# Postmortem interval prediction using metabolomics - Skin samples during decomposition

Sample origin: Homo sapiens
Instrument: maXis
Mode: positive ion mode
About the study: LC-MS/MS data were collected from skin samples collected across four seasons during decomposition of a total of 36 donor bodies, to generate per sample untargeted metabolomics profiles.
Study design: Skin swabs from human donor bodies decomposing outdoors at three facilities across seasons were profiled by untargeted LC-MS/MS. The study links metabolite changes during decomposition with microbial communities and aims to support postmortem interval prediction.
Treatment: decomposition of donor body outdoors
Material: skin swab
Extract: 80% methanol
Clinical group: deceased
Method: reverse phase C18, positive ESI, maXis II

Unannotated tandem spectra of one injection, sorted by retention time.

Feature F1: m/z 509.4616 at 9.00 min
Product m/z	Abund [%]
91.0538	9
113.0905	13
115.0606	13
143.1035	9
165.0746	13
169.1203	13
175.0565	9
235.2092	14
279.2391	14
299.2402	11
471.3584	8
473.4707	8
507.4038	14
509.4559	100

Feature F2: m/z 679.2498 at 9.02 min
Product m/z	Abund [%]
163.0838	6
178.1247	6
243.1037	9
255.1578	7
337.1054	50
338.1106	9
365.1311	100
366.1430	13
375.2162	6
377.3182	6
393.2596	6
676.5331	7
677.4785	19
677.5052	19

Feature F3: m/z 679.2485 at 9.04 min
Product m/z	Abund [%]
199.1240	8
209.1248	6
219.1391	6
235.1732	6
239.1374	7
269.0898	6
335.1729	6
337.1041	43
365.0865	14
365.1343	100
366.1361	21
400.3226	8
411.3653	8
677.4502	17

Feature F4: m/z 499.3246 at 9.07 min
Product m/z	Abund [%]
120.9631	75
125.1261	83
143.0486	89
155.0776	94
172.0232	57
174.1306	57
281.2059	74
321.2873	75
377.2843	67
411.2950	50
473.3240	100
479.3218	58
497.2707	56
497.4325	89

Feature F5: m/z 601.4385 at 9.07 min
Product m/z	Abund [%]
317.1742	100
318.1696	23
319.1211	9
319.1796	9
319.2167	10
341.2952	9
365.1101	11
367.1385	13
411.3665	11
598.4363	10
599.3593	9
599.4285	22
599.4655	16
601.4354	56

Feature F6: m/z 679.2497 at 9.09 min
Product m/z	Abund [%]
87.0598	6
175.1306	5
180.1122	5
199.1590	8
283.2513	5
337.0381	9
337.1028	59
338.1088	8
365.0446	12
365.1331	100
366.1331	11
662.7864	5
676.4619	8
677.5048	7

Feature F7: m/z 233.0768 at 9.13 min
Product m/z	Abund [%]
189.0735	23
233.0757	100

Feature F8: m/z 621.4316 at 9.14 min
Product m/z	Abund [%]
119.0867	37
125.0998	43
175.0856	33
211.1024	33
279.1974	30
283.1754	36
321.2040	33
411.3768	32
413.9864	32
414.9854	35
618.5121	42
619.3548	31
619.4348	92
619.4678	100

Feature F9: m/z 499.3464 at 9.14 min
Product m/z	Abund [%]
85.1011	16
176.1105	14
195.1386	20
212.0972	14
261.1040	31
273.0557	14
283.2795	17
323.2510	15
397.2519	15
463.4464	16
483.4105	21
496.4035	49
497.4198	30
499.3399	100

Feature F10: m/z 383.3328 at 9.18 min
Product m/z	Abund [%]
95.0891	16
97.0617	7
97.0991	8
141.0756	11
147.0694	7
177.1692	10
178.1283	12
227.2010	9
243.1394	9
247.2417	14
312.3271	12
338.3351	8
366.3760	7
383.3296	100

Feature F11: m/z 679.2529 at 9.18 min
Product m/z	Abund [%]
121.1038	4
143.0942	4
161.1257	4
251.1260	4
337.1081	43
365.0279	6
365.0508	4
365.1353	100
366.1348	18
392.2971	5
545.3893	5
676.5172	4
677.4923	9
677.5293	7

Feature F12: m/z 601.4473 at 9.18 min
Product m/z	Abund [%]
95.0845	12
115.0563	10
216.2540	10
297.2409	10
317.0933	13
317.1682	71
318.1866	24
319.1574	12
319.1861	30
411.3181	18
411.3613	100
412.3687	33
598.4778	13
601.4498	77

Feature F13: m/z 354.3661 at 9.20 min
Product m/z	Abund [%]
211.1093	3
215.2286	7
242.2463	4
297.2431	7
333.0609	7
335.1510	5
335.2509	4
354.3713	100

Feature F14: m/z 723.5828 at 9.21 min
Product m/z	Abund [%]
115.0581	4
183.1809	5
203.1926	6
262.2539	20
307.2632	14
395.3434	4
396.3633	4
411.3704	5
440.3518	4
663.4892	4
720.5026	10
721.5137	9
721.5623	18
723.5759	100

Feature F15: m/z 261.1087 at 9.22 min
Product m/z	Abund [%]
133.1071	100
203.0808	21

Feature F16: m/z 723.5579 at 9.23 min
Product m/z	Abund [%]
93.0724	17
117.0888	17
281.2433	18
296.2006	17
307.2777	32
309.2696	18
379.2138	19
383.1512	25
411.3083	20
439.1784	23
507.3952	21
599.3719	18
721.4711	20
721.5464	100

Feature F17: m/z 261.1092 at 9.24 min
Product m/z	Abund [%]
201.0791	10
261.1095	100

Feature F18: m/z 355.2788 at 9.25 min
Product m/z	Abund [%]
177.0927	21
223.0528	16
235.1184	17
335.1868	16
338.2329	10
353.2103	12
353.2563	11
355.2784	100

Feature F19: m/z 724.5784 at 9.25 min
Product m/z	Abund [%]
95.0855	15
233.1811	16
279.2312	17
307.2675	49
308.2519	16
441.3383	19
454.3584	16
486.3652	20
551.2876	16
721.4074	15
721.4852	25
721.5462	100
722.5261	61
722.5634	75

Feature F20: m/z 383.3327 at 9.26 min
Product m/z	Abund [%]
107.0441	3
111.1198	3
119.0869	2
145.1050	3
155.1800	2
159.1164	2
173.1257	2
191.1702	3
197.1436	2
347.2520	3
381.1934	2
381.3294	3
381.3844	2
383.3289	100

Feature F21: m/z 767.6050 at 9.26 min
Product m/z	Abund [%]
99.0781	5
117.0905	9
135.1041	3
157.1232	6
175.1087	4
175.1318	9
215.1352	5
233.1723	5
234.1840	6
487.3166	6
679.4695	5
765.4540	5
765.5719	29
767.6036	100

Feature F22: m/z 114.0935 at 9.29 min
Product m/z	Abund [%]
113.0446	11
114.0629	28
114.0889	100

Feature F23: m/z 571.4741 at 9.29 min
Product m/z	Abund [%]
97.1021	4
116.0816	4
117.0953	4
261.1169	5
261.1476	5
337.0995	4
396.3317	5
397.3471	6
411.2593	5
411.3612	100
412.3584	34
413.3466	4
413.3889	8
439.2174	4

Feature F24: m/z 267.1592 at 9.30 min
Product m/z	Abund [%]
222.1285	100

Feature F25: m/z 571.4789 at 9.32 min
Product m/z	Abund [%]
115.0776	6
152.0768	5
179.1781	5
261.1516	16
283.2560	5
337.0862	6
411.2723	7
411.3631	100
412.2408	6
412.3676	36
413.3654	12
553.4644	6
568.4489	9
569.4713	5

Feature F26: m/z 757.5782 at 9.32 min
Product m/z	Abund [%]
117.0960	6
175.1354	8
228.2046	5
233.1678	6
323.2610	7
390.2964	4
411.3709	11
415.2393	4
445.2340	7
754.5505	9
755.5178	4
755.5728	5
755.6166	7
757.5782	100

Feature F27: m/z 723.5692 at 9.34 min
Product m/z	Abund [%]
99.0406	3
245.2307	3
265.1709	3
307.2659	7
308.2752	3
322.1966	3
408.3665	3
411.3447	3
443.3484	5
573.5036	4
720.4182	3
721.4153	3
721.5563	42
723.5687	100

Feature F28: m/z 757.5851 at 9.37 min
Product m/z	Abund [%]
87.0468	27
115.0740	37
163.0757	25
165.1629	31
323.2641	41
337.1107	31
360.2222	25
411.3508	45
412.3682	24
530.3575	34
754.5148	27
754.6255	100
755.5695	27
755.6183	34

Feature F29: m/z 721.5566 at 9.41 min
Product m/z	Abund [%]
109.0564	50
167.1105	47
232.1283	51
243.1193	59
265.1681	48
297.2573	57
307.2628	92
309.2786	85
361.2322	72
379.2130	52
441.3246	48
718.6394	100
719.5402	66
719.5864	72

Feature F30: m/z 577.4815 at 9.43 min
Product m/z	Abund [%]
133.1078	8
183.1826	7
189.1046	8
225.1659	9
256.2289	6
299.2625	9
319.2172	17
322.2424	6
365.1207	14
413.3693	7
563.4753	8
575.3517	7
575.4601	39
577.4741	100

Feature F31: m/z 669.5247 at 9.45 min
Product m/z	Abund [%]
187.1503	2
227.2056	3
228.2019	6
233.1434	6
279.2232	2
309.2517	2
323.2213	6
323.2472	3
325.1998	3
366.1278	3
666.5463	4
666.5790	3
667.5394	4
669.5312	100

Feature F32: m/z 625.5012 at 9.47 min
Product m/z	Abund [%]
104.0015	3
247.9238	3
277.2176	3
285.0074	4
293.2251	3
323.2616	8
326.2670	3
387.1661	3
425.3428	3
497.3181	3
622.4953	3
622.5588	3
623.4989	9
625.4986	100

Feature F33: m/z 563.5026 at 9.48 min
Product m/z	Abund [%]
109.1061	16
151.1386	17
213.1200	17
227.2012	32
228.2027	24
231.1684	15
249.1056	19
306.2729	21
315.2383	15
334.2545	21
450.3532	16
491.3787	44
546.0759	17
563.5012	100

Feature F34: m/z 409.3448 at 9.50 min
Product m/z	Abund [%]
97.0916	20
111.1240	10
121.0707	11
156.1383	13
185.1342	9
186.1357	8
216.1476	9
227.1403	22
228.1527	9
241.1560	11
267.1688	16
325.2516	17
391.4333	9
409.3397	100

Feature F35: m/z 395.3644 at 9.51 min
Product m/z	Abund [%]
91.0292	12
97.1059	12
117.0726	16
133.1052	12
145.1032	24
159.1103	14
195.1285	11
199.1198	11
202.1604	11
214.1601	10
229.1615	12
298.2273	14
377.2874	12
395.3597	100

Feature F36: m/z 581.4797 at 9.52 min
Product m/z	Abund [%]
96.0887	5
111.1189	6
173.1188	4
245.2253	9
263.2280	5
281.1809	4
281.2479	19
299.2579	15
300.2000	4
300.2490	6
563.4927	8
579.4099	6
579.4763	7
581.4717	100

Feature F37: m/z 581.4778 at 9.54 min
Product m/z	Abund [%]
97.1045	3
183.1333	3
245.2090	4
245.2331	6
263.2107	4
263.2366	13
281.2440	15
299.2590	20
300.2487	6
411.3657	4
567.5019	4
578.4812	4
579.4736	5
581.4705	100

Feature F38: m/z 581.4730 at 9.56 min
Product m/z	Abund [%]
207.1684	2
263.2382	5
281.2506	5
297.2443	2
299.2192	6
299.2596	5
395.3680	3
411.3079	4
411.3578	15
412.3276	2
412.3687	4
413.3536	3
563.4808	4
581.4717	100

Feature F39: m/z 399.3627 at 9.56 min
Product m/z	Abund [%]
97.0653	5
164.1517	5
191.1835	6
199.1534	6
203.1661	5
241.1721	6
255.2007	5
303.3091	9
337.1016	6
381.3442	7
383.3462	5
397.3376	11
397.3739	8
399.3628	100

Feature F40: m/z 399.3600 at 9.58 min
Product m/z	Abund [%]
91.0545	11
109.0648	16
109.1023	9
111.1188	7
123.0803	9
124.0854	8
147.1169	8
159.1059	8
171.1131	8
243.2012	7
299.1433	9
397.2091	7
397.3561	14
399.3578	100

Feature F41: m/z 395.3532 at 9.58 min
Product m/z	Abund [%]
133.0977	32
145.1020	32
149.1374	24
159.1182	60
161.1282	22
173.1443	23
185.1280	22
214.1576	20
241.1597	28
241.1934	23
242.1935	25
271.2406	22
334.3060	22
395.3572	100

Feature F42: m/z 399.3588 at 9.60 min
Product m/z	Abund [%]
147.0969	11
149.0602	12
149.1332	18
188.1448	12
191.1825	14
205.1364	21
233.0673	13
259.2044	11
271.2438	11
303.2926	22
304.2645	12
381.3488	15
383.3435	15
399.3534	100

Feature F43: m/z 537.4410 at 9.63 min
Product m/z	Abund [%]
125.0884	4
263.7998	4
264.2231	4
282.2765	6
283.2261	4
297.2472	4
298.1828	4
337.1013	4
472.7355	3
494.4204	4
499.5370	5
507.8283	4
534.0681	2
537.4468	100

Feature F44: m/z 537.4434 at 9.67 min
Product m/z	Abund [%]
185.1337	100
201.1201	53
279.2184	81
282.2723	86
310.3130	59
365.1356	81
381.7910	76
414.3344	98
419.2994	88
453.7964	97
495.3428	59
518.5165	69
521.4252	93
535.4443	68

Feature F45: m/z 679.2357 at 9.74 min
Product m/z	Abund [%]
195.1099	5
196.1329	5
255.2348	12
259.1313	5
337.0474	9
337.1054	38
338.1159	7
365.1356	100
366.0825	5
366.1355	26
367.1420	6
421.3485	5
423.3540	6
677.5361	6

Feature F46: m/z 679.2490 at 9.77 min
Product m/z	Abund [%]
165.1141	4
219.0999	4
227.2036	5
255.2134	5
279.1660	3
300.2773	4
337.0535	12
337.0992	34
338.1030	12
339.1096	3
364.9935	4
365.1395	100
366.1367	20
367.1386	3

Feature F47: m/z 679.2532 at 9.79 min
Product m/z	Abund [%]
183.1818	5
255.2383	4
269.2274	4
283.2528	4
337.0503	7
337.1009	55
338.0561	5
338.1070	6
365.1356	100
366.1030	6
366.1416	27
367.1433	5
423.3706	5
677.5574	5

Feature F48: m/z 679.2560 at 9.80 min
Product m/z	Abund [%]
159.1484	6
173.1199	4
297.2418	4
337.0172	7
337.1046	43
338.1036	16
339.0937	4
350.1990	4
365.0742	19
365.1342	100
366.1464	39
491.3029	4
677.4406	5
677.5312	5

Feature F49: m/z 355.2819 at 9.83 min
Product m/z	Abund [%]
335.2750	13
353.1920	10
355.2818	100

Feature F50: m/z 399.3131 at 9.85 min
Product m/z	Abund [%]
125.1354	11
186.1785	12
337.1209	4
383.3096	8
397.3592	5
399.3077	100

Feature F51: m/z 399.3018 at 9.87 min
Product m/z	Abund [%]
83.0786	53
172.1180	79
337.0811	53
338.0853	49
339.1082	79
341.2112	42
354.9301	25
379.2185	36
397.2983	100
397.3582	96

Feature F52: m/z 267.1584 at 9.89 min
Product m/z	Abund [%]
265.1288	9
265.1555	11
265.2155	15
267.1544	100

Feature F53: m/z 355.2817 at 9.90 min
Product m/z	Abund [%]
181.0780	6
218.0880	11
223.1678	9
256.0730	12
337.2592	2
353.1371	3
353.2551	8
355.2825	100

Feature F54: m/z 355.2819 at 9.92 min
Product m/z	Abund [%]
216.9256	18
218.8942	8
226.9604	13
228.1251	9
229.8778	8
288.9562	9
299.7925	7
312.2978	11
353.0779	22
355.2820	100

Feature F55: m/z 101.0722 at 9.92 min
Product m/z	Abund [%]
97.3963	16
101.0711	100

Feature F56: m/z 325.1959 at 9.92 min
Product m/z	Abund [%]
90.9767	54
158.9690	54
214.8993	100
259.0624	98
282.3156	91
293.1966	50

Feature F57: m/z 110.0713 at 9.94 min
Product m/z	Abund [%]
110.0729	100

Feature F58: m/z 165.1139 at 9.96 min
Product m/z	Abund [%]
84.9548	24
105.0351	18
107.0501	10
120.9862	13
125.0847	20
125.9721	14
132.9661	8
138.9664	5
143.9912	24
162.0043	36
165.1159	100

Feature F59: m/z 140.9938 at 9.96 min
Product m/z	Abund [%]
90.9446	45
95.0828	18
95.9730	31
97.9675	24
99.9404	31
107.9511	19
108.9977	21
113.9632	88
118.9416	20
125.9431	18
125.9602	20
126.9288	22
126.9745	22
131.9733	100

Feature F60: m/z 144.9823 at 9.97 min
Product m/z	Abund [%]
84.9670	17
103.9502	24
105.0325	21
115.9615	16
119.9732	16
121.9631	48
124.0560	15
132.9646	27
133.9705	29
134.9664	43
135.9861	21
137.0091	15
137.9774	21
144.9812	100

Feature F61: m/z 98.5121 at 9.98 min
Product m/z	Abund [%]
87.0077	23
88.7570	12
89.5025	24
90.9484	41
98.5129	100
